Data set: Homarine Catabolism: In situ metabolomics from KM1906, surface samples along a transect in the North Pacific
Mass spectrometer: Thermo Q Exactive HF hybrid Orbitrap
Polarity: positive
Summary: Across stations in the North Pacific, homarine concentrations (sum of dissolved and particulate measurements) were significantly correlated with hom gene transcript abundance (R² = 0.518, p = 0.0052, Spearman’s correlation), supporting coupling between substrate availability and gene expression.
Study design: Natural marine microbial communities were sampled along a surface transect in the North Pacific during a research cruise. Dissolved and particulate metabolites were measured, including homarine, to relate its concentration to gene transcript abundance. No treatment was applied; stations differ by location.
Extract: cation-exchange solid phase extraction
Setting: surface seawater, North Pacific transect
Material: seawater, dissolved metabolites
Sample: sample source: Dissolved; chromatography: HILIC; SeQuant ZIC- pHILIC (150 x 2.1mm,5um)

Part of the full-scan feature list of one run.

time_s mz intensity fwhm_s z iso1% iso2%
747 815.284 2.5e4 8 - - -
747 174.040 2.5e4 8 - - -
747 481.120 2.2e4 12 - - -
747 673.096 1.8e4 11 - - -
748 375.140 4.8e4 13 - - -
748 730.300 4.6e4 8 - - -
748 726.347 4.4e4 9 - - -
748 398.125 3.5e4 16 - - -
748 460.125 2.6e4 14 - - -
748 495.116 2.4e4 19 - - -
748 128.082 1.8e4 60 - - -
748 173.069 1.8e4 16 - - -
749 393.120 1.4e5 13 - - -
749 337.153 5.2e4 10 - - -
749 649.109 2.7e4 20 - - -
749 166.050 2.0e4 104 - - -
749 499.185 2.0e4 8 - - -
750 260.056 1.1e5 14 - - -
750 588.234 6.3e4 12 - - -
750 400.222 6.1e4 12 - - -
750 374.195 5.1e4 13 - - -
750 89.042 3.5e4 11 - - -
750 517.155 2.8e4 7 - - -
750 418.160 2.5e4 15 - - -
750 392.117 2.2e4 16 - - -
750 227.268 2.0e4 113 - - -
751 543.162 5.7e4 12 - - -
751 520.177 3.0e4 13 - - -
751 193.095 2.1e4 58 - - -
751 755.045 2.0e4 15 - - -
752 181.012 2.6e4 9 - - -
752 370.184 2.1e4 13 - - -
752 133.134 1.9e4 78 - - -
752 311.057 5.1e4 10 - - -
752 162.998 4.8e4 12 - - -
752 202.033 4.1e4 13 - - -
752 261.059 2.2e4 14 - - -
752 537.146 2.2e4 13 - - -
752 373.195 2.1e4 8 - - -
752 356.280 1.9e4 53 - - -
752 346.067 1.7e4 7 - - -
753 515.163 4.7e4 12 - - -
753 333.039 3.8e4 9 - - -
753 544.214 3.7e4 11 - - -
753 184.980 3.1e4 14 - - -
753 227.082 1.7e4 11 - - -
754 549.170 8.5e4 10 - - -
754 571.152 7.3e4 12 - - -
754 228.998 5.3e4 16 - - -
754 176.067 3.9e4 12 - - -
754 264.007 3.6e4 15 - - -
754 242.025 2.3e4 14 - - -
754 593.134 2.3e4 10 - - -
754 548.165 2.1e4 9 - - -
754 307.032 1.7e4 7 - - -
755 243.060 4.9e4 14 - - -
755 265.041 4.1e4 14 - - -
755 224.015 3.7e4 14 - - -
755 226.047 2.7e4 14 - - -
755 570.147 1.7e4 8 - - -
756 361.028 2.0e4 9 - - -
756 383.010 1.8e4 9 - - -
756 329.979 1.7e4 12 - - -
757 218.991 1.7e4 12 - - -
759 215.988 3.2e4 12 - - -
759 236.039 2.4e4 10 - - -
759 153.091 1.8e4 82 - - -
759 97.065 1.7e4 23 - - -
760 195.013 1.4e5 13 - - -
760 127.025 1.3e5 14 - - -
760 190.057 4.6e4 13 - - -
760 172.024 3.5e4 15 - - -
760 77.039 2.9e4 13 - - -
760 258.021 2.7e4 15 - - -
760 293.031 2.7e4 10 - - -
760 572.912 1.9e4 9 - - -
760 152.128 1.9e4 14 - - -
761 238.977 9.5e4 11 - - -
761 278.995 1.9e4 19 - - -
762 273.986 2.3e4 7 - - -
762 140.107 1.9e4 20 - - -
763 96.056 2.5e4 24 - - -
763 278.969 2.4e4 9 - - -
763 232.969 1.8e4 14 - - -
763 136.062 1.7e4 13 - - -
764 60.045 7.1e4 250 - - -
764 416.848 2.2e4 46 - - -
765 183.040 5.9e4 20 - - -
765 190.993 2.1e4 13 - - -
766 274.894 3.2e4 52 - - -
766 165.030 2.2e4 16 - - -
767 202.922 9.1e4 73 - - -
767 234.040 3.6e4 16 - - -
767 315.921 3.2e4 55 - - -
767 170.154 1.9e4 61 - - -
768 268.893 3.9e4 66 - - -
768 275.928 3.6e4 69 - - -
768 353.906 2.1e4 63 - - -
768 452.881 2.1e4 37 - - -
768 204.033 1.8e4 16 - - -
769 212.056 4.3e4 17 - - -
769 378.863 3.3e4 49 - - -
769 279.903 3.0e4 29 - - -
769 300.977 1.8e4 23 - - -
769 218.937 1.1e5 72 - - -
769 234.918 7.5e4 71 - - -
769 338.870 2.9e4 43 - - -
769 358.877 2.0e4 37 - - -
769 322.867 1.8e4 61 - - -
769 237.051 1.7e4 9 - - -
769 109.076 1.6e4 35 - - -
770 375.888 1.7e4 16 - - -
771 294.972 3.3e4 46 - - -
771 212.165 1.8e4 10 - - -
771 210.197 1.7e4 38 - - -
771 556.843 1.7e4 59 - - -
773 356.881 6.7e4 54 1 20 -
773 300.885 6.3e4 70 - - -
773 155.107 1.9e4 20 - - -
774 168.946 9.1e4 69 - - -
774 478.866 5.9e4 76 - - -
774 240.919 4.8e4 69 - - -
774 106.972 2.0e4 99 - - -
774 358.202 1.7e4 111 - - -
775 256.264 4.9e4 500 - - -
775 280.900 2.7e4 65 - - -
775 276.921 1.9e4 41 - - -
776 274.910 2.6e4 63 - - -
779 298.903 3.1e4 36 - - -
780 144.928 9.3e4 94 - - -
780 335.979 3.4e4 70 - - -
780 242.907 2.3e4 55 - - -
782 184.024 4.2e4 26 - - -
783 142.948 8.1e4 58 - - -
783 85.052 4.4e4 16 - - -
783 107.061 2.7e4 16 - - -
783 144.081 2.4e4 22 - - -
783 206.006 2.0e4 12 - - -
783 97.051 1.9e4 29 - - -
783 73.040 1.9e4 47 - - -
783 252.046 1.8e4 8 - - -
783 381.298 1.7e4 31 - - -
784 96.056 4.6e4 20 - - -
784 120.056 4.4e4 12 - - -
784 69.045 4.2e4 11 - - -
784 77.039 3.3e4 18 - - -
784 70.041 2.0e4 18 - - -
785 188.128 1.7e4 30 - - -
785 316.955 1.7e4 76 - - -
786 220.926 7.2e4 56 - - -
786 178.993 2.2e4 19 - - -
786 135.067 1.9e4 27 - - -
786 480.859 1.9e4 55 - - -
786 333.056 1.7e4 55 - - -
787 60.058 4.3e4 108 - - -
787 181.011 1.9e4 27 - - -
789 77.039 2.7e4 7 - - -
789 140.021 2.7e4 110 - - -
790 140.959 6.3e4 77 - - -
790 234.040 4.4e4 15 - - -
790 547.916 1.9e4 13 - - -
791 191.988 2.8e4 13 - - -
791 479.864 2.2e4 71 - - -
791 106.066 1.9e4 20 - - -
791 329.280 1.8e4 53 - - -
793 109.076 1.7e4 15 - - -
794 398.913 2.2e4 90 - - -
794 299.943 1.7e4 64 - - -
795 207.040 1.9e4 32 - - -
795 334.090 1.8e4 31 - - -
796 129.957 1.8e4 79 - - -
797 166.065 2.2e4 132 - - -
797 76.076 2.0e4 30 - - -
797 260.056 1.9e4 36 - - -
799 148.112 1.9e4 44 - - -
799 477.869 1.7e4 31 - - -
799 261.144 1.7e4 18 - - -
800 186.912 1.7e4 54 - - -
800 502.881 1.7e4 47 - - -
801 382.877 5.8e4 71 1 28 -
801 260.981 1.8e4 15 - - -
801 202.934 1.8e4 70 - - -
802 71.050 1.9e4 38 - - -
802 217.950 1.7e4 35 - - -
803 164.930 4.3e4 63 - - -
803 122.007 3.8e4 96 - - -
803 402.885 3.1e4 22 - - -
803 296.918 1.8e4 61 - - -
804 115.123 1.2e5 490 - - -
804 162.929 9.1e4 94 - - -
804 203.956 6.1e4 94 - - -
804 200.983 5.3e4 23 - - -
804 195.122 2.0e4 64 - - -
805 340.268 1.8e4 128 - - -
807 222.040 8.2e4 15 1 12 -
807 218.009 1.7e4 23 - - -
807 110.060 1.7e4 59 - - -
808 457.880 2.2e4 66 - - -
808 482.837 1.9e4 34 - - -
810 222.965 4.4e4 22 - - -
811 186.944 2.8e4 79 - - -
811 244.947 1.7e4 21 - - -
812 157.029 3.3e4 97 - - -
813 139.123 1.3e5 109 - - -
813 136.950 3.6e4 69 - - -
814 120.973 2.4e4 77 - - -
814 476.892 1.7e4 73 - - -
815 344.892 1.8e4 76 - - -
817 381.881 1.8e4 51 - - -
818 95.050 1.4e5 85 - - -
818 322.910 6.5e4 94 - - -
818 304.900 3.2e4 69 - - -
819 392.961 2.5e4 84 - - -
820 399.891 5.0e4 74 - - -
820 395.920 3.3e4 62 - - -
821 422.870 4.0e4 70 - - -
821 77.039 2.9e4 20 - - -
823 578.868 1.8e4 17 - - -
823 362.929 1.6e4 21 - - -
826 321.914 2.0e4 64 - - -
827 232.022 2.8e4 15 - - -
829 244.933 1.9e4 76 - - -
830 101.060 2.0e4 73 - - -
830 224.022 1.7e4 16 - - -
830 77.039 3.0e4 7 - - -
831 238.035 2.8e4 15 - - -
831 246.004 1.9e4 21 - - -
832 210.040 2.4e4 16 - - -
833 364.028 5.6e4 18 - - -
833 318.939 4.4e4 24 - - -
833 524.905 4.2e4 17 1 30 -
833 313.984 2.7e4 26 - - -
833 500.891 1.9e4 40 - - -
834 262.939 2.9e4 18 - - -
834 414.930 1.7e4 17 - - -
835 321.967 3.8e4 18 - - -
835 97.051 2.7e4 6 - - -
835 362.994 2.6e4 16 - - -
835 107.061 2.4e4 9 - - -
835 70.041 2.4e4 16 - - -
835 108.045 1.9e4 21 - - -
835 84.045 1.7e4 26 - - -
836 470.941 1.1e5 13 1 18 -
836 268.947 9.7e4 19 - - -
836 96.056 4.9e4 14 - - -
836 309.973 4.2e4 16 - - -
836 120.056 4.0e4 16 - - -
836 85.051 3.9e4 16 - - -
836 123.056 3.0e4 16 - - -
836 461.030 2.1e4 12 - - -
836 357.099 1.8e4 30 - - -
836 106.066 1.8e4 22 - - -
836 348.050 1.8e4 15 - - -
836 127.062 1.7e4 10 - - -
837 465.986 3.9e4 9 - - -
837 69.045 3.6e4 13 - - -
837 602.882 3.0e4 17 - - -
837 456.883 2.6e4 40 - - -
837 448.959 2.5e4 10 - - -
837 86.097 2.1e4 37 - - -
837 284.921 2.1e4 14 - - -
837 420.332 1.9e4 62 - - -
837 323.001 1.7e4 12 - - -
837 680.859 1.7e4 7 - - -
838 270.041 5.4e4 16 - - -
838 542.915 3.5e4 19 - - -
838 329.018 1.8e4 15 - - -
838 127.087 1.7e4 32 - - -
838 444.004 1.7e4 10 - - -
839 308.939 4.8e4 17 - - -
839 387.939 2.8e4 20 - - -
839 364.935 2.5e4 18 - - -
839 642.874 2.0e4 17 - - -
839 420.930 1.8e4 19 - - -
839 98.061 1.7e4 119 - - -
839 266.955 1.6e4 18 - - -
840 286.957 4.3e4 15 - - -
840 288.995 2.6e4 13 - - -
840 125.082 1.7e4 91 - - -
842 442.913 1.7e4 12 - - -
843 390.965 2.5e4 66 - - -
844 198.149 1.8e4 151 - - -
844 93.045 2.0e4 101 - - -
844 276.921 1.9e4 17 - - -
844 128.144 1.8e4 17 - - -
845 440.907 2.0e4 56 - - -
845 277.099 1.9e4 9 - - -
846 137.082 2.5e4 46 - - -
846 393.958 1.8e4 51 - - -
846 261.144 1.7e4 48 - - -
847 334.090 1.7e4 23 - - -
848 217.007 2.1e4 11 - - -
848 139.112 1.6e4 48 - - -
849 231.951 2.0e4 7 - - -
850 156.949 1.0e5 11 - - -
850 196.941 3.0e4 12 - - -
850 230.917 1.8e4 14 - - -
850 314.147 1.7e4 11 - - -
851 134.967 1.1e5 11 - - -
851 232.985 2.8e4 11 - - -
854 520.838 2.2e4 8 - - -
855 420.878 3.7e4 12 - - -
856 378.906 3.9e4 18 - - -
856 276.898 3.2e4 8 - - -
856 300.928 3.0e4 17 - - -
856 576.833 1.9e4 10 - - -
857 204.913 4.7e4 10 - - -
857 498.856 4.1e4 12 1 37 -
857 184.949 4.0e4 11 - - -
857 180.895 3.6e4 12 - - -
857 342.900 2.3e4 16 - - -
858 239.923 3.4e4 11 - - -
858 520.356 2.5e4 9 - - -
858 224.979 2.4e4 8 - - -
858 618.804 2.4e4 8 - - -
858 404.820 2.3e4 7 - - -
858 295.973 2.1e4 12 - - -
858 166.916 1.9e4 9 - - -
858 354.051 1.9e4 18 - - -
858 306.852 1.9e4 7 - - -
858 289.925 1.7e4 8 - - -
859 284.870 6.1e4 8 - - -
859 240.956 5.5e4 11 - - -
859 144.934 3.4e4 11 - - -
859 244.024 2.8e4 28 - - -
859 236.985 1.8e4 31 - - -
859 227.266 1.7e4 20 - - -
859 256.166 1.7e4 5 - - -
860 183.965 1.3e5 29 - - -
860 382.837 9.6e4 9 - - -
860 166.015 5.0e4 26 - - -
860 278.862 4.1e4 15 - - -
860 264.884 3.6e4 9 - - -
860 405.914 3.1e4 9 - - -
860 502.787 2.0e4 22 - - -
860 401.870 1.7e4 8 - - -
860 285.964 6.4e4 13 - - -
860 240.906 5.6e4 23 - - -
860 338.924 4.4e4 9 - - -
860 158.913 3.2e4 16 - - -
860 319.880 2.5e4 8 - - -
860 460.815 2.3e4 11 - - -
860 261.943 1.9e4 23 - - -
860 354.027 1.7e4 13 - - -
861 220.916 1.1e5 25 - - -
861 377.882 5.7e4 8 - - -
861 251.991 5.5e4 246 - - -
861 340.865 4.7e4 15 - - -
861 417.847 2.3e4 12 - - -
861 251.985 2.1e4 38 - - -
861 281.009 2.1e4 19 - - -
861 202.997 2.1e4 8 - - -
861 455.860 1.9e4 18 - - -
861 195.088 1.8e4 77 - - -
861 491.815 1.8e4 8 - - -
862 330.954 1.8e4 23 - - -
862 259.929 1.7e4 19 - - -
863 223.977 5.7e4 398 - - -
863 727.820 1.9e4 16 - - -
864 722.864 2.7e4 16 - - -
864 98.985 2.4e4 29 - - -
864 176.962 2.2e4 27 - - -
864 335.910 1.8e4 20 - - -
864 250.018 1.8e4 11 - - -
864 172.097 1.7e4 22 - - -
865 602.915 5.7e4 16 - - -
865 77.039 3.4e4 64 - - -
865 226.035 1.6e4 16 - - -
866 412.892 2.3e4 21 - - -
866 822.992 1.7e4 9 - - -
867 482.965 8.1e4 14 - - -
867 596.898 2.3e4 12 - - -
867 675.937 1.7e4 12 - - -
868 367.971 1.0e5 14 - - -
868 363.016 8.2e4 10 - - -
868 593.004 7.0e4 10 - - -
868 230.995 5.6e4 14 - - -
868 481.904 3.8e4 16 - - -
868 366.910 3.4e4 17 - - -
868 599.956 2.1e4 11 - - -
868 832.902 2.0e4 9 - - -
868 407.936 1.8e4 12 - - -
868 714.950 1.7e4 12 - - -
869 487.921 6.0e4 16 - - -
869 478.010 5.3e4 11 - - -
869 712.954 5.2e4 12 - - -
869 707.998 4.9e4 8 - - -
869 717.909 4.4e4 15 - - -
869 827.947 2.9e4 10 - - -
869 184.024 2.4e4 10 - - -
869 135.024 2.1e4 13 - - -
869 139.979 2.0e4 14 - - -
869 402.867 1.8e4 23 - - -
870 716.848 2.4e4 12 - - -
871 597.959 8.2e4 12 - - -
871 179.010 5.2e4 19 - - -
871 254.973 2.5e4 17 - - -
871 484.962 2.0e4 11 - - -
871 211.005 1.9e4 19 - - -
871 380.885 1.8e4 17 - - -
